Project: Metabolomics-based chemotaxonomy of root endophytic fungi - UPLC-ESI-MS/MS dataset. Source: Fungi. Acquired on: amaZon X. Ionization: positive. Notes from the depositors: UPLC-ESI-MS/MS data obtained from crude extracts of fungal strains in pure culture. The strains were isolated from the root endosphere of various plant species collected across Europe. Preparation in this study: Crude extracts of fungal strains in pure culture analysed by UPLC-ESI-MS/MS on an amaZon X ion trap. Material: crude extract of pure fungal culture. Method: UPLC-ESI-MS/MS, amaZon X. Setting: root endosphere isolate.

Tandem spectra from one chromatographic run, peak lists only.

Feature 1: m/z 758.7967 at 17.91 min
strong (>30%): 738.5856 739.5058
medium (5-30%): 576.5201 740.4072 577.5044 699.0000 665.2772 711.3580 664.2885 737.8360

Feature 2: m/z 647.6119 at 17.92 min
strong (>30%): 441.2816 591.3279 385.2138
medium (5-30%): 442.2908 347.1392 329.1319 234.9762 291.0907 592.3162 386.2031

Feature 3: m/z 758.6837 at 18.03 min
strong (>30%): 738.5558 739.5511
medium (5-30%): 576.4672 740.5480 577.4324
weak (<5%): 664.3655 594.3504 710.3725 737.4951 755.5474

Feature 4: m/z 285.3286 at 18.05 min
strong (>30%): 165.0497 177.0347 261.7966
medium (5-30%): 121.1117 137.0637 243.8379 191.0856 179.0749 239.1181 119.1447

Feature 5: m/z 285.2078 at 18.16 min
strong (>30%): 165.0285 177.0528
medium (5-30%): 121.0855 259.7864 179.0644 191.0396 239.0860 267.0847 119.1025 134.1099

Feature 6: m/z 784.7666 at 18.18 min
strong (>30%): 766.4678 764.2319 490.0258 778.5637 767.2245 779.5228 759.5395 722.8736 741.3326 765.6746

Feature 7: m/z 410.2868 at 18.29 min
strong (>30%): 283.1392 190.0658 162.0783
medium (5-30%): 284.1474 289.0685 363.9873 134.1393
weak (<5%): 391.1944 244.9692 191.1095

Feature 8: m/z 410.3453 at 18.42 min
strong (>30%): 283.1531 190.0642
medium (5-30%): 162.1030 289.0541 284.1523 134.1047 191.0624 364.0080
weak (<5%): 379.1804 163.1086

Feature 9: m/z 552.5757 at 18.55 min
strong (>30%): 361.8765
medium (5-30%): 491.4203 493.1680 523.9051 362.8484 492.4825 492.1772 490.7375 494.8894 455.3123

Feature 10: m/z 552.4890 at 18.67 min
strong (>30%): 361.8827
medium (5-30%): 491.9834 362.9261 523.4861 493.4235 495.5800 491.2421 489.6852 490.5838 523.0824

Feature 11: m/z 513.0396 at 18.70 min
strong (>30%): 492.3467 455.1971 484.6822 485.7659 493.9536 503.3347 510.3890 494.6721 486.0764 487.0549

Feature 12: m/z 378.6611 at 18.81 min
strong (>30%): 278.9672 320.8515 332.8414 269.0189
medium (5-30%): 159.1234 240.8823 321.9904 157.1152 171.1385 332.0963

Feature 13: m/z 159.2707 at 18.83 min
strong (>30%): 141.8970 149.9592 115.0194
medium (5-30%): 107.9287 113.0227 141.0065

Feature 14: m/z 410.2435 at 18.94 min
strong (>30%): 283.1688 190.0532 162.0923
medium (5-30%): 284.1313 289.0932 134.1269 191.0904 391.1024 390.1173
weak (<5%): 334.1721

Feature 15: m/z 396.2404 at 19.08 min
strong (>30%): 363.2874 253.1906 337.2765 271.1816 378.2835 377.2491
medium (5-30%): 364.2844 376.2754 251.1477 269.1672

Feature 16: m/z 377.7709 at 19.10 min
strong (>30%): 251.1419 159.1342 171.0974 157.0821 253.1504 293.1531 197.1192 199.1626 155.1325 309.2220

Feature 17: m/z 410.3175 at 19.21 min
strong (>30%): 283.1243 190.0597
medium (5-30%): 162.1048 284.1131 391.1538 288.8859 288.1871 393.1950 259.2162 289.1696

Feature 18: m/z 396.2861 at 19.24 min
strong (>30%): 271.1608 363.2669 377.3260 378.2766 253.1643 338.2095 251.1531 270.2206 364.2737 269.1885

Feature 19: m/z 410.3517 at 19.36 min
strong (>30%): 283.1557 190.0393 162.0992
medium (5-30%): 289.1063 391.1930 393.2933 384.3060 283.9944 191.0443 281.0219
